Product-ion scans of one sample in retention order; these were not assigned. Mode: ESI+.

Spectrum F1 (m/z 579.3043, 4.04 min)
| m/z | rel. int. |
|---|---|
| 110.0705 | 88 |
| 120.0794 | 43 |
| 127.0496 | 17 |
| 127.0854 | 17 |
| 129.1025 | 55 |
| 130.0855 | 22 |
| 136.0743 | 100 |
| 145.0603 | 23 |
| 147.1120 | 31 |
| 148.0586 | 15 |
| 155.0807 | 18 |
| 166.0606 | 20 |
| 169.1317 | 17 |
| 173.0550 | 22 |
| 173.0877 | 18 |
| 187.1062 | 40 |
| 201.0840 | 17 |
| 201.1215 | 23 |
| 207.1248 | 15 |
| 215.1014 | 47 |
| 225.0966 | 16 |
| 226.1534 | 73 |
| 227.1575 | 18 |
| 235.1169 | 53 |
| 244.1310 | 20 |
| 245.1272 | 18 |
| 246.1772 | 22 |
| 272.1225 | 29 |
| 283.1441 | 44 |
| 284.1227 | 14 |
| 311.1410 | 19 |
| 325.2221 | 40 |
| 375.2277 | 20 |
| 387.1495 | 14 |
| 472.2767 | 62 |
| 541.2559 | 17 |

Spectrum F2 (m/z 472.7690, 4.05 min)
| m/z | rel. int. |
|---|---|
| 110.0698 | 84 |
| 113.0691 | 29 |
| 120.0802 | 38 |
| 129.0636 | 22 |
| 129.1027 | 60 |
| 136.0719 | 41 |
| 141.1030 | 35 |
| 143.1162 | 59 |
| 159.0909 | 21 |
| 169.1315 | 90 |
| 170.1350 | 32 |
| 173.1265 | 28 |
| 175.1160 | 47 |
| 176.1194 | 35 |
| 183.1478 | 24 |
| 185.1655 | 21 |
| 187.1045 | 21 |
| 197.1253 | 56 |
| 201.1230 | 23 |
| 213.0841 | 37 |
| 215.1078 | 39 |
| 215.1378 | 27 |
| 217.1355 | 29 |
| 231.1163 | 29 |
| 232.1356 | 22 |
| 242.1496 | 48 |
| 243.1310 | 22 |
| 244.1615 | 25 |
| 245.1211 | 28 |
| 248.1427 | 44 |
| 276.1292 | 28 |
| 299.1666 | 31 |
| 314.1794 | 21 |
| 411.2308 | 43 |
| 428.2606 | 100 |
| 456.2359 | 25 |

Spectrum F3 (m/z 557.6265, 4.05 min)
| m/z | rel. int. |
|---|---|
| 110.0702 | 23 |
| 120.0792 | 66 |
| 126.0535 | 23 |
| 127.0853 | 59 |
| 129.1015 | 100 |
| 130.0660 | 20 |
| 136.0737 | 63 |
| 141.1063 | 26 |
| 147.1118 | 19 |
| 155.0817 | 62 |
| 169.1313 | 28 |
| 173.1258 | 24 |
| 177.1000 | 20 |
| 185.0883 | 17 |
| 186.0791 | 23 |
| 187.1049 | 27 |
| 197.1255 | 37 |
| 200.1380 | 26 |
| 201.1220 | 38 |
| 215.1389 | 31 |
| 217.0820 | 28 |
| 218.1507 | 37 |
| 226.1545 | 22 |
| 227.1013 | 19 |
| 229.1138 | 17 |
| 230.1491 | 24 |
| 244.0886 | 19 |
| 244.1650 | 17 |
| 254.1510 | 19 |
| 284.1583 | 22 |
| 294.1853 | 19 |
| 315.1999 | 27 |
| 319.1921 | 22 |
| 329.1436 | 25 |
| 413.2022 | 51 |
| 526.2872 | 36 |

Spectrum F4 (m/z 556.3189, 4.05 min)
| m/z | rel. int. |
|---|---|
| 110.0699 | 58 |
| 115.0853 | 19 |
| 120.0799 | 60 |
| 127.0860 | 36 |
| 129.1010 | 78 |
| 130.0467 | 18 |
| 136.0731 | 40 |
| 147.1117 | 23 |
| 155.0798 | 100 |
| 169.1303 | 32 |
| 173.1277 | 26 |
| 175.0755 | 18 |
| 183.1555 | 22 |
| 185.0896 | 31 |
| 187.1058 | 32 |
| 197.1267 | 35 |
| 200.1388 | 27 |
| 201.1222 | 28 |
| 212.1337 | 20 |
| 215.1374 | 29 |
| 218.1471 | 29 |
| 226.1156 | 21 |
| 226.1546 | 24 |
| 227.1046 | 21 |
| 230.1457 | 31 |
| 243.1325 | 19 |
| 251.1034 | 20 |
| 253.1238 | 17 |
| 284.1598 | 23 |
| 312.1500 | 20 |
| 315.2041 | 23 |
| 330.1630 | 28 |
| 413.1967 | 58 |
| 526.2813 | 24 |
| 527.2843 | 21 |
| 542.3318 | 19 |

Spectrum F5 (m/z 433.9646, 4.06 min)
| m/z | rel. int. |
|---|---|
| 91.0525 | 11 |
| 103.0546 | 6 |
| 110.0707 | 77 |
| 119.0484 | 14 |
| 120.0798 | 43 |
| 129.1013 | 11 |
| 130.0842 | 12 |
| 136.0745 | 100 |
| 137.0780 | 8 |
| 147.1120 | 12 |
| 162.1008 | 10 |
| 166.0599 | 20 |
| 168.0958 | 6 |
| 179.0906 | 11 |
| 180.0730 | 5 |
| 183.1106 | 9 |
| 195.0864 | 11 |
| 198.0860 | 8 |
| 200.0996 | 6 |
| 201.1208 | 8 |
| 207.1214 | 8 |
| 212.1182 | 5 |
| 213.0857 | 5 |
| 215.1136 | 6 |
| 216.0994 | 5 |
| 225.0974 | 12 |
| 233.1245 | 5 |
| 235.1161 | 27 |
| 257.1395 | 14 |
| 263.0984 | 5 |
| 282.1157 | 13 |
| 283.1419 | 6 |
| 285.1317 | 7 |
| 382.1499 | 8 |
| 397.6806 | 6 |
| 400.1621 | 10 |

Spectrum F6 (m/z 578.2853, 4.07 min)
| m/z | rel. int. |
|---|---|
| 110.0705 | 81 |
| 120.0796 | 60 |
| 121.0827 | 20 |
| 129.1016 | 59 |
| 136.0755 | 100 |
| 137.0787 | 24 |
| 147.1148 | 22 |
| 159.0728 | 19 |
| 162.1016 | 18 |
| 166.0598 | 51 |
| 173.0912 | 20 |
| 173.1264 | 30 |
| 185.0893 | 20 |
| 187.1051 | 42 |
| 195.0815 | 23 |
| 199.1071 | 19 |
| 199.1846 | 16 |
| 201.1235 | 18 |
| 207.1241 | 19 |
| 211.1473 | 18 |
| 213.0883 | 25 |
| 215.0999 | 29 |
| 226.1165 | 16 |
| 226.1539 | 51 |
| 227.1019 | 21 |
| 228.1312 | 24 |
| 229.1235 | 17 |
| 235.1159 | 72 |
| 240.1306 | 17 |
| 255.1490 | 16 |
| 258.1386 | 22 |
| 283.1416 | 36 |
| 284.1417 | 22 |
| 298.1372 | 18 |
| 329.1456 | 16 |
| 355.1818 | 17 |

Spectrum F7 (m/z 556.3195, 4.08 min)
| m/z | rel. int. |
|---|---|
| 98.0579 | 19 |
| 110.0707 | 36 |
| 120.0799 | 83 |
| 127.0848 | 36 |
| 129.1002 | 100 |
| 136.0733 | 61 |
| 141.1004 | 30 |
| 155.0821 | 27 |
| 157.0978 | 28 |
| 157.1339 | 23 |
| 158.0952 | 20 |
| 159.1106 | 26 |
| 169.1319 | 25 |
| 173.0903 | 21 |
| 173.1257 | 24 |
| 175.1177 | 29 |
| 185.0907 | 42 |
| 187.1029 | 25 |
| 197.1268 | 23 |
| 200.1368 | 21 |
| 201.0841 | 21 |
| 201.1220 | 48 |
| 213.0862 | 22 |
| 214.1273 | 19 |
| 215.1035 | 26 |
| 217.0903 | 24 |
| 228.1320 | 29 |
| 229.1189 | 23 |
| 235.1024 | 26 |
| 252.1084 | 26 |
| 261.1554 | 19 |
| 283.1469 | 29 |
| 286.1513 | 26 |
| 330.1640 | 24 |
| 369.2503 | 20 |
| 393.1691 | 18 |

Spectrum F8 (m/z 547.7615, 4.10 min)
| m/z | rel. int. |
|---|---|
| 110.0690 | 19 |
| 120.0773 | 42 |
| 127.0454 | 16 |
| 129.0995 | 100 |
| 136.0724 | 41 |
| 145.0579 | 26 |
| 155.0765 | 25 |
| 159.0741 | 26 |
| 169.0960 | 17 |
| 171.1080 | 16 |
| 173.0514 | 54 |
| 173.1262 | 19 |
| 185.1597 | 19 |
| 186.1197 | 48 |
| 187.1033 | 36 |
| 197.1233 | 21 |
| 199.1741 | 18 |
| 201.1173 | 24 |
| 213.0839 | 15 |
| 215.0957 | 23 |
| 216.0913 | 20 |
| 226.1491 | 21 |
| 227.0936 | 15 |
| 229.1122 | 21 |
| 253.0435 | 19 |
| 256.1562 | 17 |
| 263.1313 | 16 |
| 288.0763 | 68 |
| 299.2046 | 19 |
| 330.1218 | 15 |
| 331.1683 | 21 |
| 349.1767 | 18 |
| 401.1572 | 20 |
| 444.2521 | 17 |
| 462.2609 | 19 |
| 539.2681 | 15 |

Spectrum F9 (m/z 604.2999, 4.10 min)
| m/z | rel. int. |
|---|---|
| 110.0693 | 34 |
| 120.0782 | 52 |
| 129.0980 | 70 |
| 130.0620 | 23 |
| 136.0717 | 100 |
| 153.0992 | 19 |
| 159.0716 | 25 |
| 159.0883 | 19 |
| 171.1042 | 23 |
| 173.0875 | 20 |
| 173.1245 | 21 |
| 181.1037 | 22 |
| 182.0784 | 24 |
| 185.0869 | 26 |
| 187.1000 | 21 |
| 197.1241 | 24 |
| 199.0626 | 23 |
| 199.1025 | 31 |
| 200.1347 | 22 |
| 201.1165 | 24 |
| 202.0755 | 24 |
| 213.0813 | 28 |
| 224.1049 | 19 |
| 226.1445 | 22 |
| 229.1126 | 20 |
| 230.1503 | 19 |
| 235.1112 | 30 |
| 249.0918 | 21 |
| 252.0972 | 23 |
| 255.1423 | 23 |
| 267.0999 | 18 |
| 287.1639 | 19 |
| 308.1685 | 20 |
| 341.1406 | 19 |
| 456.2577 | 19 |
| 477.9344 | 20 |

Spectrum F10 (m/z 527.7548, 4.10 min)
| m/z | rel. int. |
|---|---|
| 102.0506 | 30 |
| 110.0677 | 100 |
| 115.0889 | 31 |
| 120.0790 | 35 |
| 129.0978 | 59 |
| 130.0489 | 20 |
| 136.0723 | 32 |
| 141.0996 | 22 |
| 155.0780 | 23 |
| 157.0572 | 53 |
| 157.0937 | 21 |
| 159.0839 | 19 |
| 173.0851 | 17 |
| 175.0667 | 34 |
| 175.1164 | 22 |
| 181.1008 | 20 |
| 183.1458 | 24 |
| 185.0868 | 17 |
| 187.1026 | 28 |
| 201.1182 | 25 |
| 203.0625 | 19 |
| 209.0990 | 28 |
| 217.1274 | 45 |
| 223.1496 | 37 |
| 226.1478 | 16 |
| 229.1112 | 18 |
| 234.1214 | 17 |
| 235.1020 | 29 |
| 237.1161 | 19 |
| 238.1464 | 16 |
| 244.1534 | 23 |
| 245.1215 | 21 |
| 298.1658 | 18 |
| 322.1729 | 19 |
| 391.7632 | 17 |
| 456.2293 | 18 |

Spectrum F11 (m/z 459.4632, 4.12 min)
| m/z | rel. int. |
|---|---|
| 101.0665 | 6 |
| 110.0669 | 100 |
| 111.0692 | 7 |
| 119.0439 | 6 |
| 120.0758 | 52 |
| 129.0967 | 10 |
| 130.0805 | 13 |
| 136.0701 | 85 |
| 137.0723 | 7 |
| 147.1066 | 12 |
| 162.0956 | 9 |
| 166.0538 | 17 |
| 174.0841 | 11 |
| 192.0938 | 12 |
| 193.0905 | 5 |
| 195.0799 | 11 |
| 197.0944 | 5 |
| 198.0788 | 5 |
| 200.0948 | 7 |
| 201.1151 | 5 |
| 207.1153 | 13 |
| 212.1093 | 8 |
| 219.1033 | 5 |
| 225.0892 | 8 |
| 235.1085 | 36 |
| 236.1109 | 5 |
| 237.1134 | 44 |
| 238.1156 | 6 |
| 246.1703 | 7 |
| 257.1290 | 13 |
| 282.1082 | 8 |
| 283.1328 | 10 |
| 285.1230 | 12 |
| 382.1360 | 7 |
| 382.1697 | 6 |
| 400.1454 | 11 |

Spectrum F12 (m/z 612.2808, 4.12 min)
| m/z | rel. int. |
|---|---|
| 101.0671 | 5 |
| 110.0665 | 34 |
| 120.0756 | 17 |
| 129.0965 | 8 |
| 130.0811 | 7 |
| 136.0700 | 21 |
| 147.1062 | 9 |
| 162.0954 | 4 |
| 166.0535 | 14 |
| 174.0844 | 3 |
| 192.0935 | 6 |
| 193.0893 | 5 |
| 195.0792 | 3 |
| 207.1155 | 11 |
| 212.1088 | 3 |
| 225.0883 | 5 |
| 235.1091 | 31 |
| 236.1115 | 5 |
| 237.1135 | 100 |
| 238.1165 | 14 |
| 246.1697 | 5 |
| 257.1287 | 10 |
| 265.1072 | 26 |
| 266.1094 | 5 |
| 282.1063 | 3 |
| 283.1309 | 5 |
| 285.1226 | 5 |
| 344.1418 | 3 |
| 382.1706 | 5 |
| 400.1457 | 6 |
| 442.5409 | 3 |
| 474.8913 | 6 |
| 475.2240 | 3 |
| 497.1935 | 6 |
| 589.2557 | 3 |
| 589.3069 | 8 |

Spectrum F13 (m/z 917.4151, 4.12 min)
| m/z | rel. int. |
|---|---|
| 110.0662 | 16 |
| 120.0737 | 23 |
| 136.0674 | 7 |
| 147.1065 | 16 |
| 166.0539 | 12 |
| 207.1145 | 13 |
| 235.1086 | 55 |
| 236.1121 | 7 |
| 237.1135 | 80 |
| 238.1157 | 17 |
| 246.1695 | 17 |
| 265.1071 | 75 |
| 266.1071 | 15 |
| 374.2238 | 9 |
| 382.1695 | 9 |
| 412.1689 | 14 |
| 436.1678 | 7 |
| 445.2622 | 8 |
| 481.1965 | 9 |
| 589.2502 | 7 |
| 589.3051 | 19 |
| 589.7535 | 7 |
| 639.2874 | 8 |
| 663.3050 | 19 |
| 663.8068 | 11 |
| 703.3246 | 7 |
| 711.8316 | 61 |
| 712.3339 | 40 |
| 712.8301 | 18 |
| 727.3572 | 7 |
| 785.3606 | 14 |
| 785.8666 | 8 |
| 786.3644 | 8 |
| 795.3365 | 8 |
| 908.9095 | 9 |
| 917.4161 | 100 |

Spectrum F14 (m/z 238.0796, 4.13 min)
| m/z | rel. int. |
|---|---|
| 91.0507 | 9 |
| 103.0500 | 5 |
| 104.9966 | 3 |
| 105.0662 | 7 |
| 106.0687 | 5 |
| 107.0811 | 58 |
| 108.0861 | 5 |
| 115.0516 | 7 |
| 119.0798 | 21 |
| 120.0814 | 4 |
| 130.0585 | 11 |
| 131.0685 | 8 |
| 132.0067 | 3 |
| 132.0783 | 3 |
| 133.0946 | 3 |
| 134.0903 | 100 |
| 135.0753 | 4 |
| 135.0936 | 16 |
| 144.0757 | 11 |
| 145.0817 | 63 |
| 146.0883 | 30 |
| 147.0937 | 3 |
| 149.0348 | 32 |
| 150.0397 | 6 |
| 151.0506 | 16 |
| 152.0515 | 3 |
| 158.0889 | 35 |
| 159.0946 | 11 |
| 163.0464 | 3 |
| 164.0489 | 3 |
| 166.0642 | 3 |
| 175.0508 | 16 |
| 177.0626 | 4 |
| 192.0756 | 26 |
| 193.0771 | 5 |
| 238.0785 | 19 |

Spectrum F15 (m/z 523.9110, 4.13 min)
| m/z | rel. int. |
|---|---|
| 104.0461 | 25 |
| 110.0667 | 40 |
| 115.0804 | 22 |
| 120.0756 | 61 |
| 121.0811 | 21 |
| 127.0827 | 26 |
| 129.0972 | 100 |
| 130.0526 | 24 |
| 136.0694 | 38 |
| 143.1109 | 36 |
| 147.0724 | 24 |
| 147.1058 | 23 |
| 152.0514 | 24 |
| 155.0722 | 41 |
| 159.0829 | 23 |
| 167.0708 | 23 |
| 169.1237 | 28 |
| 173.1213 | 35 |
| 185.0815 | 45 |
| 187.0974 | 22 |
| 191.1114 | 25 |
| 199.0982 | 32 |
| 201.1119 | 23 |
| 209.0894 | 26 |
| 215.0933 | 30 |
| 215.1295 | 22 |
| 226.0727 | 24 |
| 226.1459 | 25 |
| 228.0984 | 26 |
| 235.1068 | 23 |
| 240.1277 | 27 |
| 245.1184 | 30 |
| 347.2195 | 24 |
| 350.1035 | 23 |
| 412.1934 | 23 |
| 483.2519 | 25 |

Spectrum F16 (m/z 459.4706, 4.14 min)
| m/z | rel. int. |
|---|---|
| 101.0680 | 6 |
| 110.0689 | 100 |
| 119.0460 | 6 |
| 120.0778 | 43 |
| 129.0990 | 8 |
| 130.0829 | 11 |
| 135.0641 | 5 |
| 136.0722 | 88 |
| 137.0753 | 6 |
| 147.1085 | 10 |
| 162.0979 | 12 |
| 166.0570 | 18 |
| 174.0868 | 12 |
| 183.1082 | 5 |
| 192.0971 | 11 |
| 195.0828 | 12 |
| 197.0973 | 5 |
| 198.0821 | 6 |
| 200.0981 | 6 |
| 201.1186 | 6 |
| 207.1184 | 16 |
| 212.1123 | 8 |
| 225.0928 | 10 |
| 235.1124 | 34 |
| 236.1150 | 6 |
| 237.1174 | 40 |
| 238.1203 | 6 |
| 246.1752 | 5 |
| 257.1337 | 13 |
| 263.0959 | 5 |
| 264.1013 | 6 |
| 282.1129 | 8 |
| 283.1364 | 9 |
| 285.1286 | 11 |
| 382.1419 | 7 |
| 400.1518 | 9 |

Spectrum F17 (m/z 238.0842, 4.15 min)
| m/z | rel. int. |
|---|---|
| 91.0511 | 6 |
| 105.0659 | 13 |
| 107.0830 | 49 |
| 108.0852 | 9 |
| 119.0820 | 15 |
| 120.0851 | 3 |
| 130.0625 | 11 |
| 131.0705 | 10 |
| 134.0166 | 2 |
| 134.0930 | 100 |
| 135.0966 | 10 |
| 139.0543 | 3 |
| 144.0763 | 10 |
| 145.0845 | 68 |
| 146.0918 | 31 |
| 147.0953 | 5 |
| 149.0381 | 26 |
| 150.0416 | 4 |
| 151.0535 | 15 |
| 152.0561 | 4 |
| 157.0835 | 2 |
| 158.0919 | 25 |
| 159.0975 | 8 |
| 165.0684 | 2 |
| 175.0540 | 17 |
| 192.0795 | 19 |
| 238.0845 | 18 |

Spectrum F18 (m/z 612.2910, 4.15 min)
| m/z | rel. int. |
|---|---|
| 110.0684 | 30 |
| 111.0717 | 4 |
| 120.0775 | 22 |
| 129.0980 | 16 |
| 130.0836 | 8 |
| 136.0722 | 24 |
| 147.1082 | 13 |
| 162.0993 | 4 |
| 166.0561 | 14 |
| 174.0878 | 4 |
| 192.0969 | 6 |
| 193.0925 | 6 |
| 195.0829 | 4 |
| 201.1174 | 5 |
| 207.1186 | 14 |
| 233.1204 | 3 |
| 235.1125 | 29 |
| 236.1164 | 4 |
| 237.1174 | 100 |
| 238.1217 | 13 |
| 246.1734 | 8 |
| 257.1336 | 7 |
| 265.1111 | 24 |
| 266.1161 | 4 |
| 285.1291 | 5 |
| 357.2094 | 4 |
| 363.6895 | 3 |
| 382.1798 | 4 |
| 400.1513 | 6 |
| 401.1542 | 3 |
| 474.8980 | 4 |
| 475.2346 | 4 |
| 497.1997 | 8 |
| 589.3134 | 6 |
| 594.7941 | 4 |
| 600.2661 | 5 |

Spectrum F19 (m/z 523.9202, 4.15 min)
| m/z | rel. int. |
|---|---|
| 101.0672 | 25 |
| 110.0686 | 23 |
| 120.0782 | 57 |
| 123.0407 | 21 |
| 129.0989 | 100 |
| 130.0614 | 21 |
| 136.0703 | 70 |
| 143.1118 | 34 |
| 144.0797 | 20 |
| 152.0517 | 36 |
| 153.0964 | 26 |
| 155.0795 | 28 |
| 159.0859 | 36 |
| 167.0780 | 19 |
| 169.0943 | 21 |
| 169.1284 | 23 |
| 173.0871 | 20 |
| 173.1255 | 20 |
| 175.1173 | 23 |
| 181.0883 | 23 |
| 185.0860 | 60 |
| 185.1575 | 27 |
| 186.1183 | 38 |
| 187.0643 | 25 |
| 187.1029 | 25 |
| 191.1119 | 25 |
| 192.1213 | 19 |
| 201.1179 | 45 |
| 213.0824 | 20 |
| 219.1136 | 24 |
| 227.0588 | 21 |
| 227.0954 | 19 |
| 227.1457 | 23 |
| 309.0969 | 19 |
| 373.1925 | 23 |
| 447.7535 | 19 |

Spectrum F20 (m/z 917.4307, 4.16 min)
| m/z | rel. int. |
|---|---|
| 110.0695 | 21 |
| 120.0790 | 43 |
| 129.0987 | 35 |
| 136.0727 | 20 |
| 147.1081 | 20 |
| 175.1132 | 17 |
| 183.1409 | 25 |
| 204.0834 | 20 |
| 207.1173 | 34 |
| 213.0888 | 20 |
| 226.1115 | 19 |
| 226.1492 | 21 |
| 235.1134 | 41 |
| 237.1188 | 49 |
| 246.1709 | 27 |
| 265.1117 | 100 |
| 344.1637 | 18 |
| 374.2314 | 19 |
| 433.2171 | 19 |
| 543.2169 | 19 |
| 589.3190 | 30 |
| 609.2687 | 20 |
| 610.3055 | 18 |
| 622.0231 | 18 |
| 663.3013 | 23 |
| 663.8195 | 28 |
| 711.8410 | 46 |
| 712.3464 | 63 |
| 712.8400 | 19 |
| 785.3658 | 21 |
| 785.8774 | 27 |
| 795.3686 | 23 |
| 813.4027 | 19 |
| 844.3749 | 20 |
| 846.4081 | 18 |
| 917.4289 | 57 |

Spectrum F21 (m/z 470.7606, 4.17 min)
| m/z | rel. int. |
|---|---|
| 103.0534 | 5 |
| 120.0803 | 100 |
| 121.0833 | 8 |
| 129.1013 | 7 |
| 130.0858 | 6 |
| 147.1117 | 9 |
| 162.0893 | 2 |
| 171.1117 | 11 |
| 175.1067 | 2 |
| 181.0954 | 10 |
| 185.0906 | 3 |
| 199.1067 | 6 |
| 201.1213 | 3 |
| 207.1114 | 12 |
| 230.1490 | 5 |
| 233.1638 | 21 |
| 234.1658 | 4 |
| 248.1595 | 18 |
| 249.1625 | 2 |
| 261.1579 | 5 |
| 282.1437 | 7 |
| 330.1806 | 2 |
| 341.1801 | 2 |
| 349.2072 | 8 |
| 359.1909 | 4 |
| 428.2482 | 4 |
| 446.2596 | 24 |
| 447.2621 | 5 |

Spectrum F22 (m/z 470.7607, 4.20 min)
| m/z | rel. int. |
|---|---|
| 103.0531 | 6 |
| 120.0804 | 100 |
| 121.0833 | 8 |
| 129.1015 | 10 |
| 130.0858 | 6 |
| 147.1122 | 9 |
| 171.1113 | 8 |
| 181.0960 | 11 |
| 185.0909 | 3 |
| 199.1062 | 7 |
| 201.1227 | 3 |
| 207.1113 | 12 |
| 230.1475 | 6 |
| 233.1635 | 17 |
| 234.1657 | 3 |
| 235.1062 | 3 |
| 248.1594 | 18 |
| 249.1619 | 3 |
| 261.1579 | 4 |
| 282.1434 | 6 |
| 300.1548 | 3 |
| 330.1782 | 2 |
| 331.1941 | 2 |
| 349.2067 | 8 |
| 359.1893 | 4 |
| 428.2494 | 4 |
| 446.2596 | 20 |
| 447.2612 | 3 |

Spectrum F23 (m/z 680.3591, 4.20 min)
| m/z | rel. int. |
|---|---|
| 102.0555 | 31 |
| 110.0696 | 65 |
| 110.0917 | 24 |
| 115.0493 | 24 |
| 120.0791 | 43 |
| 129.1001 | 95 |
| 130.0632 | 28 |
| 132.0829 | 39 |
| 136.0764 | 39 |
| 141.1029 | 29 |
| 152.0536 | 35 |
| 156.0724 | 27 |
| 159.0894 | 45 |
| 169.0964 | 32 |
| 173.0891 | 24 |
| 185.0946 | 24 |
| 187.0694 | 30 |
| 199.0684 | 24 |
| 199.1067 | 40 |
| 201.1204 | 100 |
| 209.0909 | 27 |
| 217.0818 | 33 |
| 224.1077 | 24 |
| 227.1021 | 39 |
| 235.1098 | 24 |
| 240.1404 | 26 |
| 244.1328 | 26 |
| 247.1226 | 35 |
| 258.1085 | 25 |
| 268.1602 | 26 |
| 283.1422 | 24 |
| 295.1554 | 24 |
| 411.1557 | 29 |
| 438.2111 | 30 |
| 558.2629 | 28 |
| 562.2698 | 27 |

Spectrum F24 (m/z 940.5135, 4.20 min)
| m/z | rel. int. |
|---|---|
| 110.0694 | 7 |
| 120.0804 | 11 |
| 129.1010 | 9 |
| 136.0736 | 7 |
| 144.0698 | 9 |
| 173.0972 | 7 |
| 207.1223 | 7 |
| 217.1381 | 6 |
| 227.1009 | 8 |
| 230.1121 | 8 |
| 233.1651 | 10 |
| 244.1615 | 7 |
| 248.1631 | 8 |
| 261.1589 | 18 |
| 285.1602 | 6 |
| 300.1557 | 7 |
| 330.0631 | 7 |
| 330.1836 | 16 |
| 348.1920 | 17 |
| 349.1994 | 9 |
| 428.2477 | 10 |
| 433.2252 | 8 |
| 446.2590 | 43 |
| 447.2632 | 16 |
| 447.3252 | 6 |
| 448.2630 | 9 |
| 450.2452 | 6 |
| 470.2024 | 7 |
| 497.2553 | 7 |
| 575.2954 | 10 |
| 593.3221 | 9 |
| 595.3143 | 7 |
| 680.3647 | 8 |
| 761.2902 | 11 |
| 938.4938 | 8 |
| 940.5090 | 100 |

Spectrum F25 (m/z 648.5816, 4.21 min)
| m/z | rel. int. |
|---|---|
| 104.0512 | 20 |
| 110.0704 | 49 |
| 129.1012 | 58 |
| 136.0758 | 26 |
| 155.0800 | 30 |
| 157.0947 | 27 |
| 157.1319 | 98 |
| 159.0904 | 23 |
| 173.1294 | 47 |
| 183.1470 | 21 |
| 185.0533 | 21 |
| 185.0899 | 25 |
| 185.1266 | 100 |
| 187.0696 | 21 |
| 188.0682 | 38 |
| 195.1136 | 23 |
| 199.1059 | 22 |
| 201.1209 | 31 |
| 213.0858 | 36 |
| 214.1204 | 22 |
| 226.1549 | 20 |
| 229.1139 | 18 |
| 240.1360 | 19 |
| 270.1121 | 18 |
| 284.1255 | 21 |
| 298.2116 | 27 |
| 315.1397 | 20 |
| 316.1279 | 20 |
| 333.1589 | 22 |
| 429.6882 | 27 |
| 436.2520 | 19 |
| 445.6966 | 26 |
| 493.7192 | 22 |
| 501.2248 | 20 |
| 553.2598 | 24 |
| 567.2435 | 29 |

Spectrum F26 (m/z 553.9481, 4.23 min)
| m/z | rel. int. |
|---|---|
| 102.0552 | 31 |
| 104.0490 | 25 |
| 110.0706 | 100 |
| 120.0808 | 87 |
| 129.1009 | 92 |
| 130.0456 | 28 |
| 136.0761 | 58 |
| 141.1017 | 27 |
| 143.1168 | 40 |
| 157.0581 | 36 |
| 159.0744 | 45 |
| 169.0961 | 53 |
| 173.0526 | 38 |
| 173.0899 | 25 |
| 175.0714 | 27 |
| 181.1019 | 30 |
| 185.0934 | 33 |
| 187.1064 | 39 |
| 195.0833 | 26 |
| 195.1112 | 43 |
| 201.1226 | 48 |
| 203.0679 | 36 |
| 212.1125 | 24 |
| 213.0859 | 46 |
| 226.1517 | 29 |
| 228.1310 | 27 |
| 238.0873 | 27 |
| 240.1342 | 37 |
| 252.1336 | 24 |
| 263.1357 | 25 |
| 270.1061 | 30 |
| 278.1557 | 31 |
| 288.1328 | 30 |
| 301.1845 | 26 |
| 327.1581 | 25 |
| 426.1928 | 26 |

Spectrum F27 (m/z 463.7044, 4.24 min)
| m/z | rel. int. |
|---|---|
| 102.0531 | 33 |
| 104.0524 | 23 |
| 110.0706 | 100 |
| 111.0721 | 22 |
| 112.0491 | 25 |
| 120.0809 | 71 |
| 129.1021 | 74 |
| 130.0498 | 23 |
| 136.0742 | 62 |
| 138.0651 | 26 |
| 152.0642 | 41 |
| 158.0962 | 22 |
| 162.0995 | 46 |
| 168.0709 | 21 |
| 173.1267 | 42 |
| 174.0894 | 22 |
| 181.0949 | 22 |
| 187.1069 | 46 |
| 191.1188 | 25 |
| 192.0998 | 26 |
| 197.1254 | 33 |
| 198.0381 | 23 |
| 201.1232 | 54 |
| 209.1019 | 22 |
| 213.0858 | 22 |
| 226.1553 | 21 |
| 229.1160 | 42 |
| 235.1111 | 37 |
| 237.1229 | 53 |
| 238.1266 | 23 |
| 245.0706 | 24 |
| 257.1362 | 37 |
| 270.1852 | 21 |
| 276.1384 | 27 |
| 339.2390 | 44 |
| 437.2046 | 25 |

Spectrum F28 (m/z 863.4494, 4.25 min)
| m/z | rel. int. |
|---|---|
| 101.0696 | 12 |
| 129.1013 | 20 |
| 132.0772 | 10 |
| 167.0818 | 11 |
| 171.1098 | 12 |
| 173.0913 | 15 |
| 173.1276 | 100 |
| 174.1298 | 14 |
| 183.1472 | 49 |
| 200.1391 | 21 |
| 201.1218 | 99 |
| 202.1236 | 10 |
| 211.1414 | 20 |
| 212.1006 | 21 |
| 228.1324 | 14 |
| 229.0767 | 11 |
| 243.1091 | 13 |
| 252.1337 | 12 |
| 258.1081 | 14 |
| 272.1597 | 48 |
| 312.1881 | 10 |
| 325.1824 | 20 |
| 328.1816 | 10 |
| 342.2164 | 19 |
| 344.1096 | 14 |
| 355.1964 | 11 |
| 373.2069 | 30 |
| 415.1426 | 14 |
| 453.2450 | 23 |
| 472.1688 | 22 |
| 474.1745 | 10 |
| 518.2639 | 11 |
| 535.2918 | 11 |
| 552.3135 | 14 |
| 781.4111 | 10 |
| 781.7311 | 14 |

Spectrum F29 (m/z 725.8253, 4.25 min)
| m/z | rel. int. |
|---|---|
| 104.0547 | 20 |
| 110.0704 | 26 |
| 120.0798 | 81 |
| 129.0678 | 25 |
| 129.1014 | 43 |
| 133.0607 | 74 |
| 136.0748 | 28 |
| 141.0639 | 20 |
| 173.0549 | 55 |
| 183.1105 | 20 |
| 185.1273 | 30 |
| 187.0719 | 21 |
| 190.0809 | 53 |
| 201.1226 | 26 |
| 207.1118 | 80 |
| 226.1557 | 21 |
| 230.0744 | 20 |
| 235.1066 | 71 |
| 240.1319 | 20 |
| 243.1091 | 25 |
| 244.0907 | 32 |
| 254.1483 | 37 |
| 259.0935 | 21 |
| 261.1191 | 100 |
| 272.1581 | 28 |
| 299.1292 | 20 |
| 302.0978 | 21 |
| 306.1434 | 41 |
| 307.1530 | 22 |
| 358.1346 | 23 |
| 363.1703 | 26 |
| 408.1853 | 23 |
| 473.1596 | 20 |
| 495.2199 | 34 |
| 659.2339 | 21 |
| 680.3379 | 28 |

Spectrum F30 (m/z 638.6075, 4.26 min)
| m/z | rel. int. |
|---|---|
| 110.0699 | 60 |
| 120.0780 | 28 |
| 129.1008 | 100 |
| 130.0608 | 19 |
| 136.0741 | 31 |
| 143.0793 | 20 |
| 157.1318 | 54 |
| 159.0902 | 36 |
| 169.0955 | 22 |
| 169.1321 | 27 |
| 171.1511 | 37 |
| 183.1491 | 25 |
| 185.0519 | 60 |
| 185.1276 | 37 |
| 185.1624 | 83 |
| 187.1075 | 34 |
| 197.1277 | 19 |
| 199.1430 | 21 |
| 201.1219 | 34 |
| 203.0649 | 24 |
| 211.1416 | 26 |
| 226.1185 | 23 |
| 228.1340 | 21 |
| 231.0580 | 55 |
| 231.1194 | 34 |
| 256.1654 | 45 |
| 274.1424 | 25 |
| 344.1436 | 33 |
| 415.1803 | 22 |
| 426.1405 | 39 |
| 426.1924 | 20 |
| 429.2079 | 25 |
| 458.2266 | 20 |
| 460.2242 | 18 |
| 602.0231 | 26 |
| 614.2079 | 22 |

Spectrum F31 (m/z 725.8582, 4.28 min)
| m/z | rel. int. |
|---|---|
| 110.0744 | 80 |
| 120.0858 | 77 |
| 129.1076 | 100 |
| 133.0657 | 74 |
| 136.0829 | 57 |
| 143.1223 | 32 |
| 169.1024 | 24 |
| 171.1181 | 26 |
| 173.0627 | 43 |
| 173.1355 | 38 |
| 181.0687 | 28 |
| 186.0970 | 22 |
| 186.1286 | 28 |
| 187.0780 | 35 |
| 190.0911 | 46 |
| 195.1214 | 24 |
| 207.1218 | 65 |
| 213.0966 | 32 |
| 215.1486 | 35 |
| 217.0932 | 25 |
| 217.1197 | 28 |
| 223.1668 | 26 |
| 226.1652 | 23 |
| 235.1176 | 53 |
| 240.1428 | 29 |
| 243.1501 | 24 |
| 244.1388 | 28 |
| 261.1287 | 36 |
| 274.1054 | 22 |
| 306.1556 | 31 |
| 337.2020 | 31 |
| 355.2117 | 24 |
| 363.1830 | 25 |
| 495.2455 | 42 |
| 544.2266 | 27 |
| 714.4238 | 24 |

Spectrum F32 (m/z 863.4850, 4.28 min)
| m/z | rel. int. |
|---|---|
| 102.0599 | 23 |
| 110.0723 | 24 |
| 120.0868 | 28 |
| 127.0940 | 34 |
| 129.1070 | 29 |
| 155.0884 | 49 |
| 157.1407 | 22 |
| 159.0985 | 32 |
| 173.1006 | 52 |
| 173.1352 | 51 |
| 183.1569 | 84 |
| 197.1334 | 35 |
| 201.1315 | 100 |
| 211.1529 | 35 |
| 212.1121 | 29 |
| 227.1101 | 26 |
| 235.1198 | 36 |
| 258.1203 | 23 |
| 272.1724 | 76 |
| 284.1617 | 24 |
| 292.1458 | 32 |
| 325.1951 | 55 |
| 328.1995 | 31 |
| 329.1963 | 23 |
| 335.1858 | 26 |
| 344.1240 | 41 |
| 356.2085 | 24 |
| 373.2227 | 27 |
| 408.2461 | 25 |
| 415.1722 | 31 |
| 472.1942 | 37 |
| 481.2580 | 23 |
| 543.2279 | 33 |
| 747.4132 | 24 |
| 835.4438 | 23 |
| 861.4286 | 26 |

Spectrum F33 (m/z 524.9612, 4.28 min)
| m/z | rel. int. |
|---|---|
| 102.0577 | 21 |
| 110.0753 | 97 |
| 113.0720 | 22 |
| 120.0843 | 100 |
| 129.1064 | 96 |
| 130.0695 | 24 |
| 130.1095 | 25 |
| 136.0815 | 38 |
| 141.1059 | 26 |
| 152.0602 | 29 |
| 155.1240 | 26 |
| 159.0978 | 46 |
| 166.0707 | 23 |
| 167.0954 | 24 |
| 169.1039 | 35 |
| 169.1464 | 22 |
| 173.0931 | 23 |
| 173.1291 | 21 |
| 186.1351 | 22 |
| 187.1161 | 31 |
| 187.1515 | 43 |
| 197.1395 | 30 |
| 201.1321 | 36 |
| 203.0754 | 21 |
| 209.1158 | 27 |
| 213.0937 | 48 |
| 226.1653 | 34 |
| 229.1277 | 24 |
| 240.1463 | 26 |
| 245.0846 | 29 |
| 248.1532 | 25 |
| 288.1393 | 25 |
| 325.2384 | 47 |
| 329.2510 | 21 |
| 344.1543 | 25 |
| 366.1930 | 22 |

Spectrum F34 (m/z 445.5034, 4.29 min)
| m/z | rel. int. |
|---|---|
| 101.0735 | 18 |
| 104.0554 | 19 |
| 120.0842 | 31 |
| 129.1067 | 100 |
| 130.0699 | 31 |
| 132.0871 | 48 |
| 136.0731 | 23 |
| 144.0856 | 19 |
| 152.0626 | 20 |
| 157.1019 | 19 |
| 157.1385 | 23 |
| 159.0989 | 48 |
| 167.1269 | 14 |
| 170.0670 | 39 |
| 171.0733 | 17 |
| 173.1324 | 31 |
| 185.0645 | 19 |
| 187.1144 | 20 |
| 215.1449 | 16 |
| 225.1424 | 13 |
| 228.1801 | 15 |
| 235.1184 | 15 |
| 240.1457 | 16 |
| 241.1543 | 21 |
| 258.1544 | 28 |
| 259.1927 | 13 |
| 268.1720 | 14 |
| 272.1699 | 25 |
| 279.1069 | 18 |
| 296.1733 | 17 |
| 308.1676 | 17 |
| 310.1998 | 22 |
| 312.1706 | 17 |
| 340.1646 | 17 |
| 347.2049 | 14 |
| 443.2173 | 13 |

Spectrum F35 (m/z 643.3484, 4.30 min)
| m/z | rel. int. |
|---|---|
| 102.0593 | 13 |
| 104.0576 | 17 |
| 114.0589 | 14 |
| 120.0848 | 13 |
| 129.1069 | 100 |
| 130.1090 | 17 |
| 136.0815 | 26 |
| 141.1085 | 15 |
| 145.1006 | 14 |
| 152.0638 | 15 |
| 159.0968 | 12 |
| 169.1048 | 13 |
| 171.0826 | 31 |
| 173.0992 | 17 |
| 183.1568 | 13 |
| 187.1134 | 21 |
| 199.0792 | 12 |
| 212.1499 | 13 |
| 213.0952 | 12 |
| 217.0936 | 18 |
| 219.0886 | 19 |
| 226.1324 | 13 |
| 226.1659 | 18 |
| 229.1119 | 14 |
| 230.1608 | 21 |
| 233.1034 | 16 |
| 240.1439 | 13 |
| 241.0933 | 13 |
| 243.1072 | 13 |
| 245.0840 | 25 |
| 251.1318 | 17 |
| 261.1040 | 12 |
| 263.1490 | 60 |
| 284.1355 | 12 |
| 358.1329 | 22 |
| 477.1970 | 14 |

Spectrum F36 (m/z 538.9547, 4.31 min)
| m/z | rel. int. |
|---|---|
| 104.0570 | 25 |
| 110.0752 | 46 |
| 115.0906 | 16 |
| 120.0855 | 100 |
| 127.0895 | 20 |
| 129.1068 | 24 |
| 136.0792 | 19 |
| 143.1223 | 16 |
| 147.1186 | 11 |
| 152.0632 | 13 |
| 154.0679 | 11 |
| 155.0883 | 17 |
| 158.0988 | 13 |
| 159.0813 | 11 |
| 161.0785 | 13 |
| 166.0718 | 11 |
| 167.0869 | 19 |
| 171.1189 | 18 |
| 173.1333 | 26 |
| 175.1238 | 24 |
| 177.1096 | 22 |
| 183.1564 | 29 |
| 185.0992 | 19 |
| 187.1180 | 11 |
| 201.0968 | 11 |
| 201.1330 | 25 |
| 211.1532 | 21 |
| 215.1463 | 13 |
| 225.1056 | 14 |
| 235.1190 | 16 |
| 242.1627 | 12 |
| 253.0998 | 17 |
| 276.1445 | 12 |
| 383.2347 | 15 |
| 423.2166 | 12 |
| 536.3019 | 13 |

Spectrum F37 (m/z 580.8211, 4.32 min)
| m/z | rel. int. |
|---|---|
| 110.0742 | 76 |
| 113.0762 | 27 |
| 120.0848 | 100 |
| 126.0624 | 29 |
| 129.1066 | 75 |
| 130.0945 | 24 |
| 136.0803 | 37 |
| 151.0572 | 24 |
| 155.0868 | 24 |
| 156.0840 | 96 |
| 159.0912 | 21 |
| 167.1218 | 21 |
| 177.1106 | 54 |
| 183.1221 | 27 |
| 183.1515 | 22 |
| 184.1216 | 38 |
| 185.0993 | 38 |
| 185.1358 | 30 |
| 187.1156 | 30 |
| 195.1196 | 22 |
| 199.1143 | 22 |
| 200.1451 | 37 |
| 201.1292 | 46 |
| 205.1046 | 51 |
| 212.1103 | 23 |
| 215.1089 | 36 |
| 217.0898 | 40 |
| 225.1163 | 24 |
| 226.1285 | 25 |
| 226.1646 | 29 |
| 240.1431 | 27 |
| 244.1780 | 30 |
| 257.1016 | 31 |
| 269.1302 | 21 |
| 406.2604 | 22 |
| 412.2392 | 27 |

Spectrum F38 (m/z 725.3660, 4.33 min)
| m/z | rel. int. |
|---|---|
| 98.0573 | 19 |
| 110.0682 | 16 |
| 120.0766 | 15 |
| 126.0515 | 32 |
| 129.0988 | 29 |
| 136.0715 | 11 |
| 141.0982 | 13 |
| 147.0745 | 12 |
| 155.0774 | 10 |
| 155.1119 | 17 |
| 167.1131 | 14 |
| 169.0956 | 11 |
| 175.1147 | 41 |
| 183.1081 | 30 |
| 183.1435 | 55 |
| 185.0838 | 10 |
| 195.0801 | 14 |
| 195.1087 | 29 |
| 200.1342 | 100 |
| 211.1402 | 47 |
| 212.0961 | 10 |
| 228.1294 | 43 |
| 229.1183 | 10 |
| 308.1532 | 11 |
| 325.1788 | 41 |
| 514.5706 | 12 |
| 514.9117 | 11 |
| 515.2534 | 12 |
| 546.9305 | 11 |
| 579.2795 | 18 |
| 579.6116 | 21 |
| 579.9448 | 19 |
| 666.3054 | 10 |
| 714.3277 | 10 |
| 722.8354 | 11 |
| 723.8437 | 11 |

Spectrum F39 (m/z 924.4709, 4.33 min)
| m/z | rel. int. |
|---|---|
| 129.1002 | 87 |
| 136.0730 | 59 |
| 141.1001 | 66 |
| 147.0734 | 42 |
| 169.0934 | 100 |
| 169.1281 | 75 |
| 173.1245 | 57 |
| 197.1231 | 71 |
| 201.1212 | 72 |
| 241.0761 | 42 |
| 242.1457 | 54 |
| 243.1274 | 42 |
| 244.0863 | 44 |
| 245.0921 | 44 |
| 266.1446 | 51 |
| 270.1385 | 47 |
| 300.1299 | 50 |
| 329.1749 | 62 |
| 357.1702 | 52 |
| 357.2000 | 50 |
| 365.2029 | 46 |
| 373.1729 | 43 |
| 398.1942 | 45 |
| 416.2027 | 47 |
| 426.1871 | 95 |
| 444.1997 | 78 |
| 491.2298 | 46 |
| 504.2293 | 60 |
| 557.2791 | 47 |
| 575.2901 | 56 |
| 703.3492 | 51 |
| 730.3618 | 53 |
| 757.3646 | 46 |
| 774.3822 | 72 |
| 778.3650 | 81 |
| 779.3759 | 56 |

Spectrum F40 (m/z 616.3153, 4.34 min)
| m/z | rel. int. |
|---|---|
| 102.0510 | 21 |
| 104.0548 | 21 |
| 120.0771 | 35 |
| 129.0982 | 100 |
| 153.0985 | 18 |
| 155.0778 | 17 |
| 157.0580 | 24 |
| 158.0866 | 21 |
| 164.0716 | 21 |
| 167.0830 | 20 |
| 169.1283 | 31 |
| 173.1244 | 75 |
| 174.1262 | 26 |
| 187.1012 | 42 |
| 197.1210 | 22 |
| 199.1038 | 24 |
| 200.1399 | 28 |
| 201.1207 | 42 |
| 213.0826 | 33 |
| 214.1123 | 21 |
| 216.0947 | 19 |
| 226.1121 | 19 |
| 226.1473 | 24 |
| 242.1867 | 22 |
| 243.1334 | 23 |
| 244.0875 | 23 |
| 249.1227 | 17 |
| 268.1644 | 18 |
| 276.1570 | 18 |
| 286.1482 | 19 |
| 304.0808 | 17 |
| 339.1574 | 22 |
| 425.2247 | 18 |
| 441.2287 | 18 |
| 458.1866 | 18 |
| 491.2261 | 40 |

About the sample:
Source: Homo sapiens
Instrument: maXis
Preparation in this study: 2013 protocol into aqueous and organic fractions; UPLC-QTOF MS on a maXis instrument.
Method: aqueous extract, maXis
Material: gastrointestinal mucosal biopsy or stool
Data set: Human dataset
Tags: Human, Gastrointestinal tract
Repository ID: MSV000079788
